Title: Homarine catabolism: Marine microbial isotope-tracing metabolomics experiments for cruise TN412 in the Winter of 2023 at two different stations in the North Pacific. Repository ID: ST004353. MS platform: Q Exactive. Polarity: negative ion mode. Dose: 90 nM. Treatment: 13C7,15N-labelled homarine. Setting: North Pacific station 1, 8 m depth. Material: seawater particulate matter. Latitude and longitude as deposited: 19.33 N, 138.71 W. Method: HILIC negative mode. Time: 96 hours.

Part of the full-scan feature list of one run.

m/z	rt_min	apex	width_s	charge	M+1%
61.987	0.14	6.4e7	11	1	0
101.982	0.14	9.7e5	4	-	-
146.965	0.19	9.6e5	32	-	-
255.233	0.22	6.7e5	402	-	-
106.040	0.40	3.5e6	4	1	5
109.040	0.40	6.0e5	4	-	-
107.035	0.40	5.2e5	4	-	-
65.013	0.40	5.0e5	4	-	-
91.029	0.40	4.9e5	4	-	-
82.040	0.40	4.0e5	4	-	-
92.024	0.40	3.5e5	4	-	-
68.013	0.40	3.3e5	4	-	-
132.056	0.40	2.9e5	7	-	-
61.001	0.57	2.6e5	6	-	-
106.040	0.58	3.6e6	4	1	6
107.035	0.58	6.6e5	4	-	-
109.040	0.58	5.8e5	4	-	-
91.029	0.58	5.3e5	4	-	-
132.056	0.58	4.1e5	4	-	-
82.040	0.58	3.4e5	5	-	-
92.024	0.58	3.2e5	5	-	-
65.013	0.58	3.0e5	4	-	-
145.051	0.58	2.6e5	5	-	-
105.045	0.58	2.6e5	4	-	-
132.056	0.80	2.6e5	4	-	-
61.001	0.81	4.0e5	48	-	-
106.040	0.92	2.7e6	4	-	-
91.029	0.92	3.6e5	4	-	-
106.040	1.01	1.8e6	6	-	-
107.035	1.01	3.7e5	6	-	-
91.029	1.01	2.8e5	5	-	-
109.040	1.06	2.8e5	6	-	-
61.987	1.07	4.5e6	24	-	-
106.040	1.19	1.4e6	4	-	-
298.943	1.32	2.8e5	8	-	-
61.987	1.33	3.7e6	6	-	-
106.040	1.39	2.6e6	4	1	5
83.024	1.39	7.9e5	4	-	-
107.035	1.39	5.0e5	4	-	-
109.040	1.39	4.7e5	4	-	-
91.029	1.39	4.3e5	4	-	-
82.040	1.39	4.2e5	3	-	-
65.013	1.39	3.8e5	5	-	-
132.056	1.39	2.9e5	10	-	-
83.024	1.47	6.1e5	4	-	-
61.987	1.49	3.8e6	7	-	-
199.170	1.50	2.5e5	11	-	-
80.964	1.52	4.8e5	133	-	-
61.001	1.52	4.7e5	43	-	-
214.080	1.53	2.5e5	45	-	-
94.980	1.55	6.0e5	108	-	-
61.987	1.58	4.0e6	5	-	-
223.020	1.58	6.2e5	6	1	8
162.982	1.58	3.2e5	5	-	-
171.139	1.63	2.8e5	12	-	-
209.095	1.64	6.9e5	7	1	9
157.123	1.67	1.4e6	7	1	10
106.040	1.78	1.5e6	4	1	7
109.040	1.78	3.3e5	4	-	-
107.035	1.78	2.7e5	4	-	-
319.140	1.80	3.8e5	8	-	-
143.107	1.80	3.6e5	8	1	10
159.084	1.83	1.1e6	8	1	8
158.911	1.95	4.0e5	7	-	-
160.911	1.95	3.5e5	7	-	-
106.040	1.97	2.0e6	5	1	6
83.024	1.97	6.4e5	5	-	-
109.040	1.97	4.1e5	4	-	-
107.035	1.97	3.6e5	6	-	-
91.029	1.97	3.3e5	4	-	-
132.056	1.97	2.6e5	6	-	-
207.012	2.01	2.9e5	6	1	18
61.987	2.18	2.9e6	17	-	-
94.980	2.21	6.5e5	14	-	-
149.060	2.21	3.9e5	5	-	-
91.021	2.23	1.6e6	5	-	-
115.075	2.24	5.1e5	6	-	-
171.012	2.26	3.2e5	5	-	-
135.044	2.29	5.0e5	4	-	-
237.125	2.30	6.2e5	7	1	13
106.040	2.32	1.4e6	4	-	-
83.024	2.32	5.2e5	4	-	-
107.035	2.32	3.0e5	4	-	-
109.040	2.32	2.9e5	5	-	-
61.002	2.32	2.9e5	6	-	-
116.928	2.36	7.9e5	12	-	-
116.928	2.46	6.8e5	6	-	-
106.040	2.47	1.8e6	5	-	-
83.024	2.47	6.7e5	4	-	-
109.040	2.47	3.5e5	7	-	-
94.980	2.52	6.6e5	13	-	-
116.928	2.53	7.0e5	146	-	-
106.040	2.67	1.8e6	4	-	-
107.035	2.67	3.2e5	6	-	-
132.056	2.67	2.7e5	7	-	-
106.040	2.82	8.5e5	4	-	-
94.980	2.92	7.9e5	13	-	-
106.040	3.06	7.4e5	4	-	-
83.024	3.06	2.6e5	4	-	-
94.980	3.12	8.5e5	12	-	-
157.015	3.13	3.3e5	36	-	-
80.964	3.15	6.8e5	13	-	-
61.987	3.21	3.1e6	53	-	-
106.040	3.21	7.1e5	4	-	-
94.980	3.23	9.1e5	7	-	-
61.996	3.23	4.9e5	272	-	-
106.040	3.32	8.6e5	4	-	-
61.987	3.36	3.2e6	7	-	-
283.265	3.38	4.5e5	403	-	-
61.987	3.45	3.2e6	59	-	-
106.040	3.50	5.7e5	6	-	-
248.973	3.52	2.5e7	522	-	-
106.040	3.73	2.4e6	3	-	-
83.024	3.73	5.5e5	4	-	-
109.040	3.73	5.4e5	4	-	-
107.035	3.73	3.8e5	3	-	-
91.029	3.73	3.7e5	4	-	-
82.040	3.73	3.2e5	6	-	-
106.040	3.85	4.0e5	4	-	-
87.044	3.93	3.1e5	579	-	-
106.040	3.94	5.0e5	4	-	-
61.001	4.38	2.8e5	9	-	-
106.040	4.39	2.6e5	6	-	-
106.040	4.61	6.8e5	4	-	-
83.024	4.61	3.0e5	6	-	-
82.953	4.74	2.7e5	10	-	-
106.040	4.93	4.7e5	5	-	-
61.001	5.08	3.4e5	4	-	-
61.987	5.11	3.0e6	51	-	-
249.977	5.17	4.7e5	411	-	-
134.046	5.27	3.5e5	29	-	-
106.040	5.71	4.8e5	4	-	-
126.904	5.79	1.9e6	12	-	-
96.959	5.85	6.3e5	6	-	-
83.024	5.85	2.7e5	6	-	-
61.987	6.03	2.5e7	15	1	0
146.965	6.03	8.1e5	17	-	-
106.040	6.08	3.2e5	5	-	-
61.002	6.08	3.0e5	5	-	-
144.060	6.37	2.8e5	19	-	-
106.040	6.42	3.6e5	4	-	-
237.125	6.46	4.5e5	72	1	16
71.013	6.49	3.8e5	31	-	-
106.040	6.65	3.5e5	12	-	-
61.001	6.65	2.8e5	7	-	-
116.928	7.05	4.4e5	20	-	-
61.001	7.05	3.1e5	3	-	-
61.987	7.10	6.7e6	26	-	-
134.894	7.10	4.6e5	6	-	-
96.959	7.10	3.4e5	5	-	-
106.040	7.16	7.7e5	5	1	6
83.024	7.16	3.3e5	4	-	-
116.928	7.17	4.5e5	32	-	-
61.001	7.17	3.2e5	7	-	-
89.023	7.25	1.6e6	27	-	-
135.944	7.39	2.7e5	93	-	-
61.001	7.55	3.5e5	6	-	-
61.987	7.72	3.0e6	8	-	-
166.054	7.76	2.4e6	575	-	-
61.001	7.76	2.6e5	8	-	-
106.040	7.78	7.2e5	8	-	-
83.024	7.78	2.6e5	10	-	-
80.964	7.96	3.9e5	7	-	-
134.894	8.02	2.6e5	5	-	-
61.001	8.10	2.9e5	12	-	-
61.987	8.14	3.7e6	40	-	-
134.894	8.14	3.2e5	4	-	-
106.040	8.21	7.1e5	9	-	-
134.894	8.36	3.2e5	4	-	-
128.034	8.41	9.3e5	31	1	8
134.894	8.45	4.5e5	5	-	-
139.016	8.58	4.0e5	12	-	-
124.990	8.61	1.2e6	21	1	5
61.987	8.91	5.5e6	13	-	-
96.959	8.91	3.1e5	3	-	-
134.894	8.98	5.0e5	4	-	-
85.998	8.98	4.9e5	5	-	-
96.959	8.98	3.4e5	4	-	-
150.041	9.06	5.6e5	12	-	-
75.008	9.11	4.9e5	15	-	-
61.987	9.15	6.6e6	4	-	-
116.928	9.15	9.8e5	30	-	-
96.959	9.15	4.0e5	5	-	-
146.965	9.15	3.0e5	4	-	-
76.969	9.18	3.6e5	253	-	-
94.980	9.20	2.6e6	382	-	-
172.957	9.27	4.0e5	51	-	-
80.964	9.43	5.5e5	140	-	-
61.996	9.61	6.3e5	348	-	-
160.842	9.61	6.2e5	20	-	-
265.922	9.64	4.5e5	15	-	-
158.844	9.64	3.2e5	21	-	-
162.840	9.64	3.2e5	20	-	-
62.996	9.66	5.1e6	630	-	-
177.869	9.66	2.6e5	18	-	-
78.918	9.67	3.6e7	20	-	-
80.916	9.69	4.3e7	20	-	-
61.995	9.69	6.6e6	626	-	-
61.001	9.69	5.1e5	36	-	-
155.001	9.69	3.2e5	13	-	-
